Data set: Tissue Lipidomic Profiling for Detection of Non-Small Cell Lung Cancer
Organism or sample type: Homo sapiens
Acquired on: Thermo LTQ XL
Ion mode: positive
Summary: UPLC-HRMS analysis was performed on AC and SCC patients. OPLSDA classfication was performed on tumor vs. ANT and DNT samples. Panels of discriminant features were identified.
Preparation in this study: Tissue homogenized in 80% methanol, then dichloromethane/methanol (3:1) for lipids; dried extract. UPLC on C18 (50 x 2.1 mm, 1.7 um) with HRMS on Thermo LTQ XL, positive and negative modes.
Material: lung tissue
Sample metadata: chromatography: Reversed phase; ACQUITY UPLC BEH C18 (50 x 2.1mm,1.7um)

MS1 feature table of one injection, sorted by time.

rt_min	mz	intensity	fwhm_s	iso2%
15.80	942.8482	1.3e6	10	-
15.80	890.8147	1.1e6	14	-
15.80	888.8008	1.1e6	21	-
15.80	941.8280	1.1e6	10	-
15.80	843.6833	9.3e5	15	-
15.80	952.8172	8.8e5	13	-
15.80	100.0878	6.3e5	9	-
15.80	1052.9169	5.1e5	10	-
15.80	163.0978	4.2e5	149	-
15.80	100.1993	4.1e5	9	-
15.84	817.6672	8.5e5	14	-
15.86	430.3763	4.1e5	9	-
15.90	277.2162	3.6e5	41	-
15.92	810.7541	3.3e6	15	17
15.94	831.6830	4.3e5	10	-
15.96	836.7697	3.3e6	14	-
15.96	862.7854	2.0e6	16	-
15.96	841.7247	1.3e6	12	-
15.96	867.7411	8.6e5	13	-
15.96	857.6993	4.6e5	12	-
15.96	893.7560	3.8e5	9	-
15.98	931.7689	5.5e5	19	-
16.00	926.8131	1.3e6	23	-
16.04	121.1180	5.2e5	93	-
16.06	897.7299	2.5e6	10	25
16.06	918.8471	1.4e6	12	30
16.06	577.5188	1.1e6	16	-
16.06	891.8175	8.7e5	17	-
16.08	907.7716	3.9e6	12	20
16.08	855.7406	3.5e6	10	-
16.08	923.7455	1.7e6	10	26
16.08	871.7146	1.2e6	12	-
16.08	944.8616	8.4e5	10	-
16.08	943.8448	7.8e5	14	-
16.08	603.5348	7.2e5	35	-
16.08	954.8313	6.4e5	9	-
16.08	100.3118	5.6e5	9	-
16.08	1006.8630	5.5e5	12	-
16.10	917.8300	1.2e6	10	-
16.10	980.8474	7.6e5	13	-
16.11	551.5031	4.4e6	10	10
16.11	866.8185	4.3e6	10	19
16.11	928.8172	3.6e6	10	19
16.11	865.7975	3.2e6	13	-
16.11	892.8323	1.5e6	12	21
16.11	636.3984	4.2e5	39	-
16.11	666.4632	4.0e5	49	-
16.13	116.0708	4.0e5	75	-
16.13	502.2928	3.9e5	8	-
16.15	1171.8410	4.8e5	13	-
16.15	444.4066	4.6e5	105	-
16.15	470.4402	3.7e5	107	-
16.19	121.1176	4.2e5	9	-
16.21	838.7850	2.8e6	16	21
16.21	864.8007	1.7e6	15	-
16.21	869.7558	5.8e5	12	-
16.23	843.7400	7.6e5	10	-
16.31	258.1311	4.1e5	146	-
16.33	443.3946	8.5e5	8	-
16.35	904.8314	3.7e6	9	-
16.35	909.7874	1.1e6	10	-
16.35	931.8502	4.6e5	10	-
16.35	925.7608	4.3e5	9	-
16.37	878.8157	4.3e6	10	-
16.37	579.5344	2.5e6	12	-
16.37	920.8634	8.7e5	9	-
16.37	1039.8353	4.2e5	12	-
16.37	141.0909	3.7e5	34	-
16.39	894.8496	3.3e6	10	19
16.39	956.8480	3.0e6	10	19
16.39	883.7712	1.4e6	12	-
16.40	893.8288	2.2e6	12	-
16.40	930.8493	5.2e5	12	-
16.44	121.1180	4.8e5	28	-
16.62	906.8476	1.5e6	10	-
16.62	932.8628	5.9e5	13	-
16.62	911.8029	4.8e5	8	-
16.64	901.7614	3.7e6	9	24
16.64	984.8792	1.9e6	9	28
16.64	921.8613	1.3e6	12	-
16.64	607.5656	7.8e5	9	-
16.64	948.8939	4.4e5	10	-
16.66	922.8800	1.9e6	10	23
16.70	101.0965	1.1e6	133	-
16.87	934.8784	9.9e5	9	-
16.87	929.7896	9.7e5	8	-
16.87	960.8944	5.1e5	12	-
16.87	1012.9105	4.9e5	7	-
16.89	913.8185	2.8e6	9	24
16.89	412.3781	4.0e5	89	-
16.89	951.9125	3.9e5	8	-
16.89	1004.0182	3.6e5	7	-
16.95	614.8864	3.8e5	24	-
16.99	948.8940	6.0e5	12	-
17.08	962.9097	6.6e5	10	-
17.10	936.8947	1.3e6	9	26
17.10	941.8498	4.3e5	7	-
17.20	950.9098	6.5e5	13	-
17.20	976.9251	4.2e5	10	-
17.22	121.1179	5.4e5	51	-
17.31	964.9251	5.5e5	10	-
17.35	990.9401	3.7e5	8	-
17.51	121.1186	6.5e5	30	-
17.70	121.1188	5.7e5	10	-
17.72	102.0918	5.5e6	19	-
17.74	121.1188	4.8e5	7	-
